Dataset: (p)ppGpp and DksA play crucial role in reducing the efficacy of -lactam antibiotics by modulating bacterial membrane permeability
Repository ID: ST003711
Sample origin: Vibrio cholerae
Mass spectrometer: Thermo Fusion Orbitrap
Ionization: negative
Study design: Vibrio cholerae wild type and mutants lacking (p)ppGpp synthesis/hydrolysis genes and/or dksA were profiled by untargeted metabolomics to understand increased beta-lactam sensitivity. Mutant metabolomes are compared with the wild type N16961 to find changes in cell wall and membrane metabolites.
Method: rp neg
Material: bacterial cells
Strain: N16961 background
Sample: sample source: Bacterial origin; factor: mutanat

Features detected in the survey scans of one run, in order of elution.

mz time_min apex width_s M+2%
327.0102 1.05 4.5e3 9 -
91.2348 1.05 4.4e3 12 -
198.8948 1.05 4.1e3 21 -
115.0147 1.05 3.9e3 41 -
257.8567 1.05 3.8e3 14 -
197.9024 1.08 3.6e4 83 -
241.8922 1.08 2.0e4 41 -
221.9469 1.08 2.0e4 41 -
245.1145 1.08 1.9e4 7 -
232.9320 1.08 1.5e4 53 -
362.8756 1.08 1.3e4 73 -
262.0020 1.08 1.2e4 9 -
91.0140 1.08 1.2e4 27 -
306.9998 1.08 1.0e4 7 -
490.8175 1.08 7.8e3 53 -
170.8332 1.08 7.4e3 41 -
311.8520 1.08 6.6e3 23 -
620.0540 1.08 6.4e3 57 -
309.8796 1.08 5.8e3 37 -
116.0352 1.11 3.3e4 89 -
260.9943 1.11 2.5e4 9 -
134.8646 1.11 2.5e4 12 -
180.8996 1.11 2.3e4 55 -
165.0226 1.11 2.3e4 11 -
118.9267 1.11 1.5e4 110 -
187.0724 1.11 1.3e4 11 -
136.9097 1.11 1.3e4 32 -
309.8565 1.11 1.2e4 46 -
136.8629 1.11 1.1e4 18 -
182.9000 1.11 1.0e4 25 -
181.9472 1.11 7.8e3 41 -
159.8785 1.11 7.1e3 46 -
237.8977 1.11 5.8e3 35 -
187.1088 1.11 5.1e3 7 -
168.8362 1.11 4.9e3 21 -
245.0780 1.11 4.9e3 11 -
209.0043 1.11 3.4e3 25 -
306.0499 1.14 2.2e4 9 -
251.0774 1.14 1.9e4 9 -
148.9187 1.14 1.9e4 87 -
300.0856 1.14 1.3e4 11 -
242.0784 1.14 1.3e4 9 -
189.9315 1.14 1.2e4 147 -
203.9366 1.14 1.2e4 94 -
288.0839 1.14 1.2e4 9 -
439.0966 1.14 1.0e4 16 -
137.8989 1.14 9.3e3 39 -
184.9159 1.14 8.2e3 156 -
320.8645 1.14 8.2e3 51 -
369.0219 1.14 7.5e3 21 -
291.0836 1.14 7.4e3 11 -
368.9996 1.14 6.6e3 53 -
342.8250 1.14 6.5e3 76 -
211.9181 1.14 4.7e3 14 -
162.9824 1.14 4.6e3 16 -
238.9319 1.14 4.5e3 19 -
297.8273 1.14 3.8e3 18 -
128.8779 1.14 3.4e3 12 -
134.0471 1.17 3.6e4 83 -
229.8743 1.17 3.4e4 71 -
135.9018 1.17 2.7e4 81 -
264.0727 1.17 2.1e4 19 -
90.9933 1.17 1.4e4 14 -
412.1464 1.17 1.2e4 11 -
219.0510 1.17 1.1e4 12 -
171.0298 1.17 1.1e4 11 -
91.0116 1.17 1.0e4 50 -
219.8627 1.17 9.7e3 41 -
371.0921 1.17 8.4e3 9 -
384.0328 1.17 6.8e3 21 -
299.1363 1.17 6.3e3 7 -
378.0710 1.17 5.4e3 21 -
410.8125 1.17 5.0e3 21 -
223.9024 1.17 4.2e3 18 -
196.0476 1.20 2.8e4 7 -
414.0435 1.20 2.8e4 16 -
227.8944 1.20 2.8e4 64 -
100.9335 1.20 2.4e4 55 -
208.0008 1.20 2.4e4 7 -
151.0390 1.20 2.4e4 7 -
340.9703 1.20 2.1e4 7 -
294.9647 1.20 1.7e4 7 -
235.0198 1.20 1.6e4 7 -
187.8735 1.20 1.5e4 51 -
188.0158 1.20 1.4e4 7 -
199.8995 1.20 1.3e4 85 -
396.0815 1.20 1.3e4 23 -
260.9462 1.20 1.2e4 9 -
149.0454 1.20 1.2e4 11 -
303.0063 1.20 1.1e4 14 -
231.8714 1.20 1.1e4 51 -
189.8706 1.20 1.1e4 44 -
347.0529 1.20 9.7e3 14 -
295.9732 1.20 9.6e3 14 -
297.9728 1.20 7.8e3 11 -
145.9416 1.20 6.9e3 71 -
404.0147 1.20 6.4e3 11 -
338.0762 1.20 6.4e3 16 -
318.1309 1.20 5.7e3 7 -
554.8336 1.20 5.7e3 53 -
223.9629 1.20 4.8e3 16 -
439.8888 1.20 3.6e3 11 -
431.0336 1.20 3.5e3 11 -
444.0330 1.20 3.3e3 7 -
258.9508 1.23 3.3e4 7 -
221.0667 1.23 3.1e4 9 -
161.0455 1.23 2.9e4 12 -
257.0435 1.23 2.2e4 9 -
112.0168 1.23 2.1e4 9 -
179.0073 1.23 1.6e4 9 -
297.9537 1.23 1.5e4 7 -
212.9452 1.23 1.2e4 7 -
256.9505 1.23 1.1e4 7 -
444.9732 1.23 1.1e4 12 -
365.9891 1.23 7.9e3 7 -
259.0406 1.23 7.1e3 7 -
259.9339 1.23 3.8e3 14 -
165.8943 1.23 3.1e3 28 -
215.8863 1.26 2.9e4 9 -
348.8593 1.26 1.5e4 92 -
204.9934 1.26 1.4e4 7 -
90.9925 1.26 1.3e4 34 -
283.9293 1.26 1.1e4 7 -
114.0195 1.26 5.3e3 35 -
159.8600 1.26 4.7e3 7 -
124.8910 1.26 4.1e3 7 -
117.9356 1.26 3.7e3 16 -
174.0019 1.29 3.7e4 9 -
218.9824 1.29 1.6e4 7 -
229.9525 1.29 9.8e3 9 -
301.9345 1.29 8.8e3 7 -
358.9882 1.29 8.0e3 11 -
396.0462 1.29 6.8e3 11 -
224.9994 1.29 5.2e3 7 -
127.0399 1.29 4.8e3 58 -
100.0038 1.29 4.2e3 18 -
199.0976 1.29 4.1e3 27 -
234.0620 1.32 2.2e4 14 -
216.0312 1.32 1.9e4 9 -
292.9664 1.32 1.7e4 7 -
129.9362 1.32 1.1e4 48 -
90.9952 1.32 8.6e3 23 -
148.9389 1.32 8.1e3 55 -
143.8650 1.32 5.7e3 21 -
217.8502 1.32 3.9e3 21 -
369.9219 1.32 3.9e3 12 -
148.0436 1.35 3.6e4 9 -
99.9256 1.35 1.2e4 106 -
325.0890 1.35 1.0e4 11 -
317.8305 1.35 1.0e4 69 -
308.0989 1.35 1.0e4 12 -
536.8231 1.35 8.8e3 44 -
223.8396 1.35 8.6e3 166 -
249.0552 1.35 8.3e3 9 -
391.0544 1.35 5.7e3 11 -
124.0402 1.35 5.4e3 27 -
141.0556 1.35 3.8e3 18 -
274.8591 1.35 2.8e3 21 -
179.9830 1.38 3.5e4 7 -
315.8335 1.38 1.6e4 25 -
197.8898 1.38 1.3e4 28 -
250.9531 1.38 1.1e4 7 -
166.0509 1.38 1.1e4 12 -
303.9359 1.38 9.9e3 9 -
257.9263 1.38 8.3e3 7 -
209.9354 1.38 4.4e3 19 -
209.9269 1.38 3.4e3 18 -
215.0174 1.41 3.6e4 11 -
284.9579 1.41 2.9e4 7 -
294.8922 1.41 2.8e4 7 -
267.9552 1.41 2.6e4 7 -
269.9556 1.41 2.5e4 7 -
257.9998 1.41 2.1e4 9 -
251.9828 1.41 2.1e4 7 -
302.9240 1.41 1.8e4 7 -
256.0045 1.41 1.8e4 7 -
308.9584 1.41 1.6e4 7 -
286.8605 1.41 1.6e4 9 -
352.9064 1.41 1.5e4 9 -
333.9819 1.41 1.4e4 9 -
240.9240 1.41 1.4e4 7 -
181.9803 1.41 1.3e4 7 -
242.8876 1.41 1.3e4 50 -
221.9501 1.41 1.3e4 7 -
380.9403 1.41 1.2e4 7 -
246.9550 1.41 1.2e4 9 -
283.9995 1.41 1.2e4 7 -
271.9510 1.41 9.9e3 7 -
141.8680 1.41 9.8e3 27 -
346.8718 1.41 9.5e3 7 -
247.8974 1.41 9.3e3 7 -
264.9003 1.41 9.3e3 7 -
85.0293 1.41 8.9e3 12 -
319.9703 1.41 7.7e3 7 -
286.9456 1.41 7.2e3 7 -
304.9211 1.41 5.4e3 7 -
271.8950 1.41 5.4e3 7 -
212.8847 1.41 5.1e3 16 -
365.0001 1.41 3.8e3 11 -
236.9296 1.44 2.2e4 173 -
